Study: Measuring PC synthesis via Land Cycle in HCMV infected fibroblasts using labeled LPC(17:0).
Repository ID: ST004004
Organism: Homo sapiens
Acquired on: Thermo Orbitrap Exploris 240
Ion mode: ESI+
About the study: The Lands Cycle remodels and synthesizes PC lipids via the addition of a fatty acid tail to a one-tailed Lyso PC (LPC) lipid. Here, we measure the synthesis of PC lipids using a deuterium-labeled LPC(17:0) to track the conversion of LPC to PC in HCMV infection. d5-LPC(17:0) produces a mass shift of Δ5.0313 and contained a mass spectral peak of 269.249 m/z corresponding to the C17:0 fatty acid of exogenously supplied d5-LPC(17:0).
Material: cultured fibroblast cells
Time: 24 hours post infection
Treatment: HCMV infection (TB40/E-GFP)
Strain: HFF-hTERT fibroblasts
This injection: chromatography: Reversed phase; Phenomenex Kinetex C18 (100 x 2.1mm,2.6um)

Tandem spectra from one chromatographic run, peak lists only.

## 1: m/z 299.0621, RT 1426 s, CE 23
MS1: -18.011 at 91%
(55.9576 : 198), (81.8960 : 170), (147.9708 : 187), (189.1922 : 212), (202.0777 : 1000), (211.8883 : 172), (225.1273 : 271), (281.0514 : 193), (299.0619 : 446)

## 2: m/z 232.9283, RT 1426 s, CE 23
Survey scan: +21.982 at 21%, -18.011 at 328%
(72.8813 : 268), (88.9747 : 243), (88.9779 : 401), (101.8652 : 268), (175.0089 : 257), (202.0777 : 1000), (214.9181 : 339), (223.1568 : 222), (232.9277 : 479)

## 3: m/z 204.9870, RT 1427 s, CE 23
(46.0688 : 92), (50.9920 : 110), (88.9781 : 178), (138.0100 : 110), (187.1927 : 107), (202.0778 : 572), (204.9867 : 1000)

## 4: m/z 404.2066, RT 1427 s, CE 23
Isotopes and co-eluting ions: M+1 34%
(78.9314 : 203), (144.8226 : 199), (168.0994 : 193), (202.0779 : 1000), (215.7605 : 197), (253.0911 : 193), (277.9217 : 238), (329.9742 : 210), (346.1464 : 202), (371.9552 : 222)

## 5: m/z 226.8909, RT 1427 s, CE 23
(129.9340 : 221), (130.9215 : 222), (202.0775 : 1000), (211.1400 : 182), (226.8901 : 270)

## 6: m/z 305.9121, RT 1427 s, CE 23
(84.0993 : 217), (173.9225 : 184), (202.0779 : 1000), (257.1363 : 195), (266.9556 : 198)

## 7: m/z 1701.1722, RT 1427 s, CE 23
(160.3298 : 609), (191.1442 : 585), (191.4247 : 587), (202.0777 : 1000), (204.3573 : 583), (212.3238 : 642), (275.9905 : 570), (923.9940 : 594), (1150.4982 : 656), (1427.2142 : 660)

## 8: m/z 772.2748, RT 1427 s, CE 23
(88.9783 : 233), (93.0748 : 224), (137.8399 : 233), (146.8489 : 213), (179.8871 : 224), (202.0777 : 1000), (239.0944 : 266), (295.1047 : 277), (369.1220 : 245), (663.7280 : 220)

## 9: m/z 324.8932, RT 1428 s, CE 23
(64.0605 : 191), (82.1000 : 207), (202.0776 : 1000), (217.8490 : 260)

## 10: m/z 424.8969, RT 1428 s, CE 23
(69.0851 : 171), (186.1926 : 161), (202.0775 : 1000), (240.2124 : 168), (299.1479 : 178)

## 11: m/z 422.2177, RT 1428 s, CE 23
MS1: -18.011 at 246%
(101.1319 : 195), (136.8253 : 173), (202.0776 : 1000), (291.0168 : 193), (295.0336 : 161), (357.9186 : 192)

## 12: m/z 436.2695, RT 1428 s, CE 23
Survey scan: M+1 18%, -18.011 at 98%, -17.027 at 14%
(99.9047 : 220), (103.9971 : 294), (115.9425 : 228), (184.1314 : 264), (184.9610 : 279), (202.0775 : 1000), (280.2870 : 248)

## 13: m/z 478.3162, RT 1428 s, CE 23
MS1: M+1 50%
(72.0053 : 194), (84.0461 : 170), (190.1549 : 158), (202.0779 : 1000), (203.0825 : 179), (232.8935 : 171), (245.0593 : 159), (319.7542 : 168), (412.8596 : 189)

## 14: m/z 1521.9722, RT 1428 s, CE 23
(158.1479 : 231), (193.8586 : 207), (202.0777 : 961), (402.5192 : 231), (415.2273 : 251), (477.4657 : 223), (543.1088 : 233), (1362.2922 : 255), (1521.9758 : 1000)

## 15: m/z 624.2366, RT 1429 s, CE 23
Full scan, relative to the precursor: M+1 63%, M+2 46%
(67.9917 : 219), (107.8561 : 213), (127.9300 : 212), (161.1795 : 205), (202.0778 : 1000), (239.0958 : 374), (263.1213 : 202)

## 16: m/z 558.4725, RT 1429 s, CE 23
(65.9770 : 165), (67.0138 : 189), (68.0921 : 206), (147.1789 : 181), (169.1434 : 228), (181.9472 : 205), (202.0776 : 1000), (207.7629 : 177)

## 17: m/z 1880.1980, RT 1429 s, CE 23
(202.0782 : 1000), (217.5080 : 239), (226.3975 : 268), (230.8936 : 245), (259.7783 : 264), (448.9613 : 283), (636.1155 : 245), (953.3895 : 250), (1152.9170 : 326)

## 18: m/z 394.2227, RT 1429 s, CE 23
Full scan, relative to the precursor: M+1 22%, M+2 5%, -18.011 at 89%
(101.0748 : 149), (117.1160 : 149), (139.1715 : 170), (141.8209 : 144), (202.0777 : 1000), (240.2021 : 138), (329.7451 : 136), (331.6526 : 148)

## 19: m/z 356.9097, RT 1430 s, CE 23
(63.0622 : 173), (73.9871 : 175), (97.1031 : 199), (136.8777 : 207), (202.0781 : 1000), (210.1386 : 198), (286.6893 : 199)

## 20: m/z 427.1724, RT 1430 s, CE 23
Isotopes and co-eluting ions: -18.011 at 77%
(63.0858 : 204), (78.9991 : 207), (90.0475 : 201), (99.8535 : 212), (106.0919 : 169), (107.0803 : 172), (172.0135 : 192), (202.0774 : 936), (203.0823 : 188), (427.1719 : 1000)

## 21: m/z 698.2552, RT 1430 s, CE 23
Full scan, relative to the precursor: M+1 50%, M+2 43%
(80.9480 : 232), (145.8196 : 155), (202.0777 : 1000), (221.0850 : 274), (239.0950 : 635), (295.1032 : 564), (316.2928 : 155), (340.0835 : 164), (369.1225 : 490), (558.4402 : 174)

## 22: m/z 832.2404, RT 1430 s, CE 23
(202.0776 : 401), (221.0846 : 117), (239.0950 : 208), (281.0522 : 123), (299.0620 : 248), (355.0706 : 1000), (359.0284 : 137), (415.0374 : 190), (429.0903 : 153), (683.4918 : 87)

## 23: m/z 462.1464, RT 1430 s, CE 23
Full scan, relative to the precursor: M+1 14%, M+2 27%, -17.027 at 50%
(154.0172 : 138), (181.9869 : 151), (202.0777 : 1000), (255.3229 : 149)

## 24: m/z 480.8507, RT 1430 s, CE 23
(58.0447 : 151), (72.9744 : 156), (202.0777 : 1000), (237.1564 : 161), (255.8203 : 157), (276.9728 : 157), (299.2374 : 149), (345.7485 : 163), (350.8927 : 155), (458.3698 : 178)

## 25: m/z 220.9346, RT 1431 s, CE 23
(90.9767 : 1000), (202.0775 : 621), (203.0837 : 172)

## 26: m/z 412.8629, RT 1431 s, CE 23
(79.0528 : 218), (202.0776 : 1000), (282.9055 : 281)

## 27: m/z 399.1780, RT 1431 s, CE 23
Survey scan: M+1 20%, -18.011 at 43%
(52.0686 : 23), (113.8712 : 24), (202.0776 : 135), (391.3060 : 22), (399.1776 : 1000)

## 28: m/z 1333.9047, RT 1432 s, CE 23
(202.0781 : 1000), (224.9278 : 280), (308.7733 : 266), (413.7798 : 284), (673.1482 : 278), (859.8230 : 293), (1025.2313 : 286)

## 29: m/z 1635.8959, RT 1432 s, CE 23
(202.0778 : 1000), (203.0805 : 246), (295.0112 : 224), (315.1396 : 216), (573.2987 : 244), (968.2514 : 218), (1047.2356 : 237), (1193.9059 : 208), (1543.3379 : 226), (1608.8003 : 259)

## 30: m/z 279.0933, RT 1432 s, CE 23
(62.1020 : 221), (80.5465 : 185), (80.9476 : 261), (84.2954 : 180), (87.4879 : 214), (115.8318 : 217), (132.7212 : 206), (137.3894 : 221), (202.0775 : 905), (279.0926 : 1000)

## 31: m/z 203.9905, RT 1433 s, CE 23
(75.9239 : 133), (118.0742 : 146), (158.8440 : 148), (182.1664 : 135), (202.0773 : 732), (203.9905 : 1000)

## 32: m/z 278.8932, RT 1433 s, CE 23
(75.9998 : 202), (128.9990 : 207), (202.0777 : 1000), (209.2338 : 214)

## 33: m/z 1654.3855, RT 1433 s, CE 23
(202.0778 : 1000), (205.1607 : 278), (279.8538 : 362), (324.4713 : 290), (428.5115 : 284), (561.5750 : 310), (657.5610 : 313), (825.9812 : 324)

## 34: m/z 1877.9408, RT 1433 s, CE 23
(200.0401 : 203), (202.0778 : 1000), (339.4105 : 204), (381.7545 : 211), (401.5111 : 198), (533.3333 : 202), (866.2906 : 229), (1072.5153 : 233), (1754.2120 : 233)

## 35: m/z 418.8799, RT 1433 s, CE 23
(62.0313 : 217), (83.9255 : 220), (90.9765 : 193), (105.0591 : 225), (112.0363 : 173), (114.9739 : 191), (198.7664 : 197), (202.0777 : 1000), (325.7589 : 189), (350.8936 : 207)

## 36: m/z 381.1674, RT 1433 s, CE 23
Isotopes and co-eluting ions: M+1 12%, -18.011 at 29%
(62.0119 : 56), (98.0270 : 51), (120.8730 : 54), (122.1137 : 71), (128.8304 : 50), (167.1951 : 53), (202.0777 : 344), (203.0809 : 54), (258.8863 : 53), (381.1666 : 1000)

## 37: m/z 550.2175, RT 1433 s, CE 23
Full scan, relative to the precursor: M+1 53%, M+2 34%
(70.0113 : 205), (202.0776 : 1000), (212.2216 : 211), (216.9453 : 196), (294.2411 : 206)

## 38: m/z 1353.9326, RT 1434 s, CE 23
(202.0781 : 1000), (247.2542 : 188), (259.2819 : 174), (284.7990 : 219), (408.3859 : 174), (416.8546 : 187), (574.9775 : 190), (641.2497 : 172)

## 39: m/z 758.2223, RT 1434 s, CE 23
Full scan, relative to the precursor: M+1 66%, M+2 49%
(202.0766 : 162), (225.0435 : 129), (239.0948 : 196), (281.0508 : 288), (299.0617 : 1000), (355.0698 : 433), (359.0290 : 370), (415.0373 : 451), (429.0892 : 545), (503.1073 : 579)

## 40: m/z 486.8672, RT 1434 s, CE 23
(73.1054 : 174), (202.0781 : 1000), (203.0857 : 206), (210.0959 : 183), (310.0413 : 188)

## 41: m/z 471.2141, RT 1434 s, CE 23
(128.9522 : 245), (153.8328 : 228), (168.0433 : 242), (202.0779 : 1000), (272.1573 : 227), (297.2627 : 263), (341.0614 : 218), (375.0466 : 219), (409.1496 : 228), (471.2151 : 893)

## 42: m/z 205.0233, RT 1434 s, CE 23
(84.9599 : 174), (88.9781 : 231), (105.1336 : 123), (132.9416 : 121), (202.0777 : 681), (205.0229 : 1000)

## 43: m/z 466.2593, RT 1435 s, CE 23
(50.9179 : 192), (202.0776 : 1000), (247.8504 : 188), (314.7130 : 219), (339.8729 : 186)

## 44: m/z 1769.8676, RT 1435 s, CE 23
(176.0475 : 277), (202.0781 : 1000), (211.2582 : 225), (296.5167 : 289), (475.5807 : 274), (529.4863 : 236), (583.0267 : 280), (586.3221 : 220), (754.3915 : 266), (1089.2864 : 227)

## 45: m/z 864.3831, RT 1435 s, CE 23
(202.0778 : 1000), (227.2055 : 199), (249.0696 : 199), (258.9110 : 187), (329.2424 : 192), (382.2812 : 218), (394.6636 : 178), (462.2086 : 191), (508.5512 : 193), (549.2214 : 190)

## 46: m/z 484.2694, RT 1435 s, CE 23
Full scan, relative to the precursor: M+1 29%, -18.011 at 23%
(126.0299 : 161), (202.0774 : 1000), (203.0805 : 203), (244.2758 : 172), (430.6724 : 162), (484.2737 : 484)

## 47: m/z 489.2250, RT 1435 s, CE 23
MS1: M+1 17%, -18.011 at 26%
(63.5662 : 60), (72.1745 : 78), (82.8332 : 76), (116.9084 : 78), (120.3671 : 74), (136.6455 : 66), (182.4410 : 71), (202.0776 : 494), (210.6129 : 66), (489.2248 : 1000)

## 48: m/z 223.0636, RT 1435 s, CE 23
(82.1017 : 126), (202.0775 : 905), (223.0636 : 1000)

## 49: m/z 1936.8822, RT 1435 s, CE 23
(193.7408 : 204), (202.0775 : 1000), (229.5909 : 171), (328.5269 : 169), (500.0048 : 185), (518.9879 : 199), (689.4739 : 178), (987.4100 : 213), (1254.6838 : 196), (1672.4005 : 180)

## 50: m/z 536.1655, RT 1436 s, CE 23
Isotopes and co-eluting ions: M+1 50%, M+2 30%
(69.9606 : 184), (75.9195 : 157), (105.8836 : 173), (136.0436 : 173), (140.9869 : 166), (202.0780 : 867), (281.0513 : 364), (299.0617 : 1000), (415.0360 : 511), (503.1062 : 255)

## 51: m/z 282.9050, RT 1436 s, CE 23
(59.9189 : 188), (88.9780 : 260), (145.8680 : 197), (174.1353 : 216), (201.1746 : 191), (202.0782 : 1000)

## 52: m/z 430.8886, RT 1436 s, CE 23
(112.9331 : 192), (161.8339 : 167), (202.0775 : 1000), (287.7699 : 185), (343.0141 : 236), (344.3790 : 184), (346.3285 : 176), (361.0266 : 667)

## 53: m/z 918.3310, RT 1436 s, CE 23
(202.0778 : 1000), (267.8577 : 355), (312.2818 : 313), (396.9910 : 389), (479.8912 : 343), (571.7137 : 349), (660.9767 : 328), (776.7491 : 327)

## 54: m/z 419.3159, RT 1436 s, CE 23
(82.9443 : 176), (103.1323 : 196), (202.0776 : 1000), (228.1687 : 173), (282.9042 : 182), (305.9518 : 163), (307.2748 : 188), (342.3746 : 214), (350.8932 : 277)

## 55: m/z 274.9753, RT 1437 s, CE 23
(54.9560 : 157), (160.0512 : 147), (185.9047 : 148), (202.0776 : 1000), (214.9167 : 189)

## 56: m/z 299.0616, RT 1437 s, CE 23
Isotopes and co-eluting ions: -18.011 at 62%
(88.0513 : 155), (107.0768 : 181), (195.1905 : 180), (202.0782 : 1000), (203.0552 : 149), (203.0808 : 183), (299.0621 : 268)

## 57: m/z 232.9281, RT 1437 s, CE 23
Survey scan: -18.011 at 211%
(61.0419 : 228), (61.0875 : 221), (88.9780 : 284), (134.1070 : 221), (165.8826 : 231), (189.1284 : 311), (202.0780 : 1000), (214.9165 : 257), (221.8435 : 222), (232.9284 : 306)

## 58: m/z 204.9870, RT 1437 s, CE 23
(47.0216 : 87), (64.9998 : 87), (81.0129 : 84), (126.1455 : 87), (201.1950 : 88), (202.0777 : 467), (204.9868 : 1000)

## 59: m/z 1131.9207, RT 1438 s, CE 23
(202.0782 : 1000), (275.1281 : 306), (406.8317 : 350), (648.0690 : 291)

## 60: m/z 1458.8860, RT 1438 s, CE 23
(202.0783 : 1000), (257.7776 : 300), (266.7517 : 306), (305.9643 : 295), (465.7516 : 301), (590.5044 : 283), (743.2863 : 309), (964.8975 : 306), (966.0760 : 312), (1299.3315 : 316)
